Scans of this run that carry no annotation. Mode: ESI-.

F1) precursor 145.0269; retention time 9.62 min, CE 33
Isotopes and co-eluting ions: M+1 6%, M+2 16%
145.0269(1000)
66.0098(97)
61.9883(59)
118.0293(52)
57.0344(44)
118.0155(36)

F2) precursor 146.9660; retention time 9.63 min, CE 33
61.9883(1000)
146.9659(131)

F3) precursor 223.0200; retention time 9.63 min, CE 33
202.0788(1000)
203.0870(491)
59.0138(344)
141.0172(311)
201.0717(182)
60.9279(39)

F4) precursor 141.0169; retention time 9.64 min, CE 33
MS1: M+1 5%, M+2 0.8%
59.0138(1000)
141.0170(103)

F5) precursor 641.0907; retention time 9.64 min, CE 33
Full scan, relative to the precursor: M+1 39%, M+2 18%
202.0788(1000)
203.0867(430)
543.0560(352)
94.9970(196)
201.0721(164)
641.0858(61)
96.9930(52)
173.0253(47)
105.0183(40)
387.0274(38)
483.1502(33)

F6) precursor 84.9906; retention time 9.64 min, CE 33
84.9908(1000)
57.9935(75)
74.8782(22)
74.0092(21)

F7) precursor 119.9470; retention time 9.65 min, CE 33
93.0207(1000)
61.9884(376)
66.0098(140)
119.9471(93)

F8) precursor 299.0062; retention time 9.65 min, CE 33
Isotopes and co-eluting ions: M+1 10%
202.0788(1000)
203.0867(526)
217.0031(432)
59.0138(215)
201.0722(150)
174.9930(75)
202.0542(42)
78.9595(40)

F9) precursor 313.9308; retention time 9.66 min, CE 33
61.9884(1000)
202.0788(710)
203.0855(343)
70.0491(56)

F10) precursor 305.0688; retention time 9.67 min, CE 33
202.0788(1000)
141.0174(841)
59.0140(767)
203.0864(494)
305.0697(293)
143.0472(266)
272.0901(176)
128.0358(166)
201.0730(101)
84.8841(89)
179.0462(87)
197.9560(77)
212.2650(73)

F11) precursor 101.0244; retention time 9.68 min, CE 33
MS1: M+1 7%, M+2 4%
57.0346(1000)
101.0245(479)

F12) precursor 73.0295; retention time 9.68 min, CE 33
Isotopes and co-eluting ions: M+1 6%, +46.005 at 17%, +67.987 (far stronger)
73.0294(1000)
72.9930(174)

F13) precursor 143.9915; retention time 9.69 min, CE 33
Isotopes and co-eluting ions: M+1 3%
61.9884(1000)
143.9921(32)

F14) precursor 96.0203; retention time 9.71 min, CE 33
96.0204(1000)
78.9591(129)

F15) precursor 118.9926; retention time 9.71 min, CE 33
76.9701(1000)
94.9807(202)
66.0097(180)
101.0066(161)
118.9939(152)
60.9751(88)
92.0130(65)
59.0138(45)
93.0204(38)
117.0016(34)
92.0256(34)

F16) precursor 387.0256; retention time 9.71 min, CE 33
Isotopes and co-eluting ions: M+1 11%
202.0788(1000)
203.0866(488)
141.0169(262)
59.0139(228)
201.0713(104)
305.0230(87)
223.0207(60)
61.9886(39)
202.0543(31)

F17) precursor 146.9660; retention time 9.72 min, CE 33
61.9884(1000)
146.9660(125)

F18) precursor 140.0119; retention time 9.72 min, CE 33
78.9590(1000)
59.0138(626)
140.0115(260)

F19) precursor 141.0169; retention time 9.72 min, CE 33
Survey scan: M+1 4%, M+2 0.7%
59.0139(1000)
141.0170(98)

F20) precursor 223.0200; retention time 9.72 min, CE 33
202.0788(1000)
203.0865(508)
59.0139(274)
141.0169(227)
201.0714(162)
78.9191(44)
61.9883(39)
80.9168(33)
74.9911(31)

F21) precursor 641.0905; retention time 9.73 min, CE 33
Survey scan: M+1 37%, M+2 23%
202.0788(1000)
203.0862(586)
543.0552(333)
94.9969(156)
201.0703(101)
641.0854(82)
173.0261(45)
607.4965(45)
74.9912(42)
105.0182(39)
96.9933(37)
498.8862(36)
133.0131(32)
629.8352(31)

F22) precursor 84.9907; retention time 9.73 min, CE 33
84.9908(1000)
57.9935(66)

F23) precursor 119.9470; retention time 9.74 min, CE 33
93.0207(1000)
61.9884(396)
66.0098(144)
119.9471(72)
76.9700(38)

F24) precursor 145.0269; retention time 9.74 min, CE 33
145.0270(1000)
66.0100(99)
61.9884(69)
104.8533(36)
94.0230(34)

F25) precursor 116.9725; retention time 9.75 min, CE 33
99.9258(1000)
73.0294(151)
59.0138(125)
90.0097(116)
116.9725(64)

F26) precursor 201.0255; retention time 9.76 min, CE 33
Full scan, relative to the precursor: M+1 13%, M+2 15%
59.0138(1000)
201.0255(590)
157.0355(52)
159.0154(36)

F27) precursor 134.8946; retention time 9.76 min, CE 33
134.8947(1000)
66.0098(215)
108.0318(131)
93.0207(111)
99.9263(35)
108.0400(21)
53.0204(16)
75.0088(15)

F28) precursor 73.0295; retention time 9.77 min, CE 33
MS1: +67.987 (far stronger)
73.0295(1000)
50.4513(25)
52.2828(24)
67.3457(23)

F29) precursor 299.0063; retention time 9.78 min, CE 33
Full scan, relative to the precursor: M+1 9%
202.0788(1000)
203.0867(481)
217.0030(349)
201.0709(185)
59.0140(141)
78.9593(60)
174.9930(59)
200.9554(36)
233.9419(31)
279.3002(30)

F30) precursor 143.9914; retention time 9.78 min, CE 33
61.9883(1000)
143.9922(35)
99.9260(34)

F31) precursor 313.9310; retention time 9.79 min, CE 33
202.0788(1000)
61.9884(533)
203.0868(478)
201.0709(167)

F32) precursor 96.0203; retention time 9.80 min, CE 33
96.0204(1000)
78.9590(49)
77.9697(19)
85.9465(13)

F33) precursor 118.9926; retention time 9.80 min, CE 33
76.9701(1000)
94.9806(266)
118.9941(217)
66.0096(154)
101.0066(117)
92.0128(75)
117.0014(67)
60.9751(61)
61.9882(45)
93.0206(40)
92.0253(35)
59.9674(31)

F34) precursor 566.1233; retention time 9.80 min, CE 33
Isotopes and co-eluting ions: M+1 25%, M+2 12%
202.0788(1000)
203.0867(532)
566.1223(213)
201.0719(161)
306.0761(90)
128.0353(48)
202.0543(41)
417.0804(32)

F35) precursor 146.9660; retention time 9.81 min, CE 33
61.9884(1000)
146.9660(127)

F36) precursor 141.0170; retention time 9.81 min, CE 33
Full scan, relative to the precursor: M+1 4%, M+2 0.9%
59.0138(1000)
141.0169(93)

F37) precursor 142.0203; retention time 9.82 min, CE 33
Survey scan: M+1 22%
59.0138(1000)
60.0172(973)
142.0202(164)
61.9883(46)

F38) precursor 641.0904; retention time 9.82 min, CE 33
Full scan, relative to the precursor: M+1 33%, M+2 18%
202.0788(1000)
203.0868(558)
543.0559(459)
94.9972(168)
641.0914(121)
201.0720(104)
96.9927(71)
74.9908(66)
173.0256(60)
105.0177(41)
468.3502(35)

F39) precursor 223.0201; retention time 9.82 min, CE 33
202.0788(1000)
203.0865(560)
59.0138(320)
141.0167(255)
201.0704(140)
78.9189(46)
80.9169(40)
120.8810(35)
195.2147(34)

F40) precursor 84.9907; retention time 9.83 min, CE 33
84.9908(1000)
57.9935(53)
52.7903(26)
74.7996(26)
59.4607(21)
65.1629(19)

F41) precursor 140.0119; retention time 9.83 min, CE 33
78.9591(1000)
59.0139(887)
140.0117(261)

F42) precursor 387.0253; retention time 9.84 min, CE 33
202.0788(1000)
203.0863(566)
141.0165(398)
59.0138(315)
201.0702(125)
223.0196(96)
305.0244(88)
112.0275(43)
146.9664(42)
304.9414(34)

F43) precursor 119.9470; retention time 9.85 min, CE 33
93.0207(1000)
61.9883(387)
66.0098(133)
119.9471(68)

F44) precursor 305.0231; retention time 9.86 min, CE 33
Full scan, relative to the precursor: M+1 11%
202.0788(1000)
203.0868(436)
141.0172(333)
59.0139(283)
201.0720(129)
272.0890(78)
128.0362(63)
143.0469(51)
223.0195(31)

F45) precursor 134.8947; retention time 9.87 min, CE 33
134.8946(1000)
66.0098(231)
108.0317(171)
93.0207(135)
99.9257(35)
92.0257(17)
90.0388(17)
101.0837(15)

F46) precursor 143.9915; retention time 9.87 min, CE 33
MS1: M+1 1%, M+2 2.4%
61.9883(1000)

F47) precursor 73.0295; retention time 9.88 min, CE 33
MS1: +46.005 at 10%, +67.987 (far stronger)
73.0296(1000)
56.9111(26)
69.4082(24)

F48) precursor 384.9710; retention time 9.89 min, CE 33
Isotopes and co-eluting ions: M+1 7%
202.0788(1000)
168.9890(778)
203.0864(579)
201.0712(179)
286.9159(80)

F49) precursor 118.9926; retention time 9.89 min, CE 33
76.9701(1000)
94.9807(558)
118.9938(263)
101.0062(96)
117.0017(92)
60.9752(80)
66.0098(74)
61.9885(39)
59.0140(31)
93.0210(31)

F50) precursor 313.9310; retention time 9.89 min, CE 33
61.9885(1000)
202.0788(541)
203.0858(232)
201.0731(58)

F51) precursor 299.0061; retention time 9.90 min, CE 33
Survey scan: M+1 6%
217.0034(1000)
202.0788(857)
59.0141(611)
203.0859(359)
174.9928(167)
78.9594(144)

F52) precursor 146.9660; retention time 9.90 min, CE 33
61.9884(1000)
146.9660(132)

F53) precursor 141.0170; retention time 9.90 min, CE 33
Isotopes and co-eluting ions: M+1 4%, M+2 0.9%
59.0140(1000)
141.0172(91)

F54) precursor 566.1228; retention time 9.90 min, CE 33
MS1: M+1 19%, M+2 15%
202.0788(1000)
566.1241(979)
203.0875(635)
201.0725(198)
306.0756(181)
526.4650(111)

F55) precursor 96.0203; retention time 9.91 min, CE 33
96.0204(1000)
78.9590(61)
77.9696(29)

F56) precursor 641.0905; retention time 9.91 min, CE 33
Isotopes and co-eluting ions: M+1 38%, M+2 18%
202.0788(1000)
203.0863(511)
543.0576(305)
94.9970(155)
201.0727(153)
641.0927(83)
173.0258(60)
105.0182(46)
625.0591(40)
107.0446(32)
74.9910(31)

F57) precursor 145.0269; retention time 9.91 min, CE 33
145.0271(1000)
66.0099(102)
61.9883(58)
99.0811(40)
112.0358(34)

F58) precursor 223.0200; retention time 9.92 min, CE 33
202.0788(1000)
203.0868(542)
59.0138(285)
141.0170(284)
201.0709(148)
74.9912(34)
202.1031(33)

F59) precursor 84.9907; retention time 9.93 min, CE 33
84.9907(1000)
57.9932(122)

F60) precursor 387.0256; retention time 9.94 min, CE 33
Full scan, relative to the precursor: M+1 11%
202.0788(1000)
203.0869(521)
141.0170(271)
59.0139(249)
201.0711(160)
305.0232(61)
223.0200(56)
202.1034(38)
202.0545(31)

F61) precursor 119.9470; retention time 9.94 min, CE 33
93.0207(1000)
61.9884(400)
66.0098(122)
119.9469(65)

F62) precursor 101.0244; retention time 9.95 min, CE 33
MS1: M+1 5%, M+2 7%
57.0346(1000)
101.0246(405)

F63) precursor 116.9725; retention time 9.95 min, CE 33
99.9258(1000)
90.0098(164)
73.0293(135)
59.0137(79)

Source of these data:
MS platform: Thermo Orbitrap Exploris 120
Study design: Tests whether loss of TIGAR in intestinal epithelium changes glycolysis and pentose phosphate pathway metabolites in mouse colon. Colon tissue from floxed control and epithelium-specific TIGAR knockout mice was compared with and without DSS-induced colitis, 3 mice per group.
Run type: pooled QC
This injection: material: Colon; chromatography: HILIC; ACQUITY UPLC BEH Amide (150 x 2.1 mm, 1.7 μm)
Data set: The colon tissues from TIGARf/f mice,DSS-induced TIGARf/f mice,TIGARf/fVil1-Cre mice and DSS-induced TIGARf/fVil1-Cre mice
Accession: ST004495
